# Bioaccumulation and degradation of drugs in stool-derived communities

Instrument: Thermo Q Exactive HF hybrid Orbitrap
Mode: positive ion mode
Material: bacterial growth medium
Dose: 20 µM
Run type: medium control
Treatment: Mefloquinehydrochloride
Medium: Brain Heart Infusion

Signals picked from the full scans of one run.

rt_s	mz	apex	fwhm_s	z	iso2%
155	381.2115	8.3e5	3	-	-
155	553.3345	8.0e5	3	-	-
155	342.1641	7.8e5	4	-	-
155	281.1133	7.3e5	2	-	-
155	368.1800	6.9e5	3	-	-
155	510.2325	6.9e5	2	-	-
155	452.2482	6.3e5	2	-	-
155	339.1649	4.9e5	5	-	-
155	510.2558	4.2e5	6	-	-
155	647.3877	4.1e5	2	-	-
155	305.1346	3.5e5	2	-	-
155	456.2562	3.5e5	2	-	-
156	252.1092	4.6e6	4	-	-
156	253.1185	4.2e6	2	-	-
156	346.1976	3.8e6	2	1	-
156	356.1454	3.4e6	2	1	-
156	690.3438	2.1e6	2	1	-
156	329.1819	2.1e6	6	-	-
156	281.0744	2.0e6	2	-	-
156	330.1662	1.8e6	2	-	-
156	148.0968	1.7e6	3	-	-
156	310.1762	1.7e6	2	-	-
156	557.8183	1.6e6	2	2	-
156	330.1299	1.2e6	2	-	-
156	472.2049	1.0e6	2	-	-
156	291.1552	9.3e5	3	-	-
156	561.2850	8.2e5	2	-	-
156	479.2979	7.5e5	2	-	-
156	198.0974	7.1e5	4	-	-
156	329.2186	6.4e5	2	-	-
156	132.0767	6.4e5	2	-	-
156	111.5895	6.1e5	4	-	-
156	324.1552	5.3e5	4	-	-
156	180.0867	5.1e5	3	-	-
156	229.1294	5.0e5	2	-	-
156	215.0163	5.0e5	2	-	-
156	208.1809	4.3e5	2	-	-
156	242.1500	4.2e5	5	-	-
156	422.2138	3.8e5	2	-	-
156	231.1704	3.8e5	13	-	-
156	468.2814	3.6e5	2	-	-
156	139.0979	3.5e5	3	-	-
156	359.1434	3.3e5	3	-	-
156	134.0813	4.7e6	2	-	-
156	488.2512	3.8e6	3	1	-
156	207.0799	3.6e6	2	-	-
156	251.1061	2.8e6	2	-	-
156	728.3052	2.0e6	3	1	-
156	345.2134	2.0e6	2	-	-
156	102.0553	1.5e6	2	-	-
156	400.2190	1.3e6	6	-	-
156	373.2082	1.2e6	5	-	-
156	395.2030	1.1e6	2	-	-
156	776.3467	1.1e6	2	1	-
156	447.2596	1.0e6	2	-	-
156	430.2663	9.9e5	2	-	-
156	334.1975	8.9e5	5	-	-
156	365.1924	8.9e5	2	-	-
156	429.2344	7.8e5	3	-	-
156	174.0874	7.3e5	5	-	-
156	542.2459	7.1e5	2	-	-
156	227.1389	6.9e5	2	-	-
156	293.1135	6.9e5	2	-	-
156	470.3341	6.7e5	5	-	-
156	347.1562	6.0e5	2	-	-
156	401.2393	5.9e5	4	-	-
156	164.1363	5.9e5	23	-	-
156	375.2240	5.3e5	4	-	-
156	739.4352	5.3e5	2	-	-
156	160.0969	4.8e5	3	-	-
156	148.0605	4.6e5	4	-	-
156	88.0761	4.4e5	4	-	-
156	677.3983	4.3e5	2	-	-
156	221.1385	4.0e5	4	-	-
156	378.1688	3.8e5	2	-	-
156	431.2500	3.7e5	4	-	-
156	380.1812	3.3e5	3	-	-
157	129.1024	3.5e6	2	-	-
157	454.2662	2.8e6	2	1	-
157	603.3138	2.3e6	4	1	-
157	190.1074	2.0e6	3	-	-
157	197.0895	1.9e6	2	-	-
157	391.1976	1.6e6	2	-	-
157	664.3280	1.5e6	2	1	-
157	148.0427	1.2e6	2	-	-
157	471.1890	9.9e5	2	-	-
157	157.0972	9.5e5	2	-	-
157	337.1607	9.0e5	2	-	-
157	413.2392	8.9e5	4	-	-
157	377.1924	6.2e5	3	-	-
157	405.1801	6.0e5	2	-	-
157	527.3191	5.8e5	2	-	-
157	557.3297	4.3e5	2	-	-
157	746.3720	3.8e5	2	-	-
157	798.3286	3.5e5	2	-	-
157	351.1764	2.8e6	4	1	-
157	127.0504	2.7e6	2	-	-
157	401.2872	2.5e6	5	1	-
157	304.1868	2.2e6	3	-	-
157	578.2494	1.9e6	2	1	-
